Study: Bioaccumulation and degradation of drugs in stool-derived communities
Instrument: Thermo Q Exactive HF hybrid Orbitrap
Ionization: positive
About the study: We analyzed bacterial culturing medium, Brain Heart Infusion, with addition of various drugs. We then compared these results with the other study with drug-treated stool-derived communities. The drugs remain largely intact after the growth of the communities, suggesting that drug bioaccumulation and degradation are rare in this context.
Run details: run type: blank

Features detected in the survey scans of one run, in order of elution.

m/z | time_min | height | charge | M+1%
149.1123 | 2.30 | 6.2e4 | - | -
267.9366 | 2.30 | 5.7e4 | - | -
312.0535 | 2.30 | 5.2e4 | - | -
362.0250 | 2.30 | 4.9e4 | - | -
241.2163 | 2.30 | 4.3e4 | - | -
324.0052 | 2.30 | 4.1e4 | - | -
299.0274 | 2.30 | 3.7e4 | - | -
99.0444 | 2.30 | 3.5e4 | - | -
133.0856 | 2.30 | 3.2e4 | - | -
206.1390 | 2.30 | 2.8e4 | - | -
140.0343 | 2.30 | 2.7e4 | - | -
310.0534 | 2.31 | 3.0e5 | - | -
322.0065 | 2.31 | 1.1e5 | - | -
214.0349 | 2.31 | 7.7e4 | - | -
149.0790 | 2.31 | 7.5e4 | - | -
294.0811 | 2.31 | 7.0e4 | - | -
84.9117 | 2.31 | 5.7e4 | - | -
305.0742 | 2.31 | 5.0e4 | - | -
201.1348 | 2.31 | 4.4e4 | - | -
123.1000 | 2.31 | 4.2e4 | - | -
118.0691 | 2.31 | 3.5e4 | - | -
336.3109 | 2.31 | 3.4e4 | - | -
385.2455 | 2.31 | 3.3e4 | - | -
177.1275 | 2.31 | 3.0e4 | - | -
158.0813 | 2.31 | 2.6e4 | - | -
254.1396 | 2.31 | 2.2e4 | - | -
214.1090 | 2.31 | 6.2e4 | - | -
120.0810 | 2.31 | 4.7e4 | - | -
196.0909 | 2.31 | 4.7e4 | - | -
122.0603 | 2.31 | 4.3e4 | - | -
141.9834 | 2.31 | 2.7e4 | - | -
271.2268 | 2.31 | 2.3e4 | - | -
166.0864 | 2.32 | 2.1e5 | - | -
318.8869 | 2.32 | 9.3e4 | - | -
168.0992 | 2.32 | 3.6e4 | - | -
133.9271 | 2.32 | 3.3e4 | - | -
111.0808 | 2.32 | 3.1e4 | - | -
231.0837 | 2.33 | 5.9e4 | - | -
255.2323 | 2.33 | 4.4e4 | - | -
368.2645 | 2.33 | 4.3e4 | - | -
236.1128 | 2.33 | 3.7e4 | - | -
231.1234 | 2.33 | 3.5e4 | - | -
173.0811 | 2.33 | 3.4e4 | - | -
256.1546 | 2.33 | 3.3e4 | - | -
171.9596 | 2.33 | 3.0e4 | - | -
198.1961 | 2.33 | 3.0e4 | - | -
203.2232 | 2.34 | 1.1e5 | - | -
79.9902 | 2.34 | 9.7e4 | - | -
96.9222 | 2.34 | 8.8e4 | - | -
177.1486 | 2.34 | 5.3e4 | - | -
201.0889 | 2.34 | 5.2e4 | - | -
196.0970 | 2.34 | 4.6e4 | - | -
317.1154 | 2.34 | 4.3e4 | - | -
370.8826 | 2.34 | 3.6e4 | - | -
462.1470 | 2.34 | 3.6e4 | - | -
205.8624 | 2.34 | 3.4e4 | - | -
160.0231 | 2.34 | 3.0e4 | - | -
324.2383 | 2.34 | 2.9e4 | - | -
112.8960 | 2.35 | 3.4e5 | - | -
351.0997 | 2.35 | 1.6e5 | 1 | 25
114.8930 | 2.35 | 1.0e5 | - | -
252.0454 | 2.35 | 8.2e4 | - | -
329.8561 | 2.35 | 6.6e4 | - | -
139.9149 | 2.35 | 5.7e4 | - | -
279.8738 | 2.35 | 4.8e4 | - | -
163.1248 | 2.35 | 4.7e4 | - | -
98.9192 | 2.35 | 3.9e4 | - | -
125.0963 | 2.35 | 3.8e4 | - | -
356.2800 | 2.35 | 3.5e4 | - | -
103.0869 | 2.35 | 2.8e4 | - | -
126.0775 | 2.35 | 2.1e4 | - | -
243.0606 | 2.36 | 4.7e5 | - | -
77.0396 | 2.36 | 1.1e5 | - | -
197.1674 | 2.36 | 5.1e4 | - | -
214.1127 | 2.36 | 4.0e4 | - | -
249.1853 | 2.36 | 3.2e4 | - | -
93.0703 | 2.36 | 2.9e4 | - | -
182.0094 | 2.36 | 2.6e4 | - | -
227.0866 | 2.36 | 4.1e5 | 1 | 9
205.1046 | 2.36 | 2.9e5 | - | -
128.0569 | 2.36 | 2.3e5 | - | -
223.1080 | 2.36 | 8.2e4 | - | -
133.0722 | 2.36 | 6.0e4 | - | -
759.2225 | 2.36 | 4.6e4 | - | -
176.9528 | 2.36 | 4.3e4 | - | -
150.1279 | 2.36 | 3.9e4 | - | -
87.0558 | 2.36 | 3.6e4 | - | -
187.1331 | 2.36 | 3.4e4 | - | -
685.2044 | 2.36 | 2.8e4 | - | -
372.3196 | 2.36 | 2.7e4 | - | -
156.1021 | 2.36 | 2.6e4 | - | -
106.0866 | 2.37 | 2.5e5 | - | -
145.0722 | 2.37 | 8.3e4 | - | -
174.9572 | 2.37 | 7.4e4 | - | -
196.1555 | 2.37 | 4.9e4 | - | -
170.9611 | 2.37 | 4.1e4 | - | -
760.2212 | 2.37 | 3.6e4 | - | -
362.8118 | 2.37 | 2.9e4 | - | -
432.2388 | 2.37 | 2.8e4 | - | -
216.1233 | 2.37 | 2.8e4 | - | -
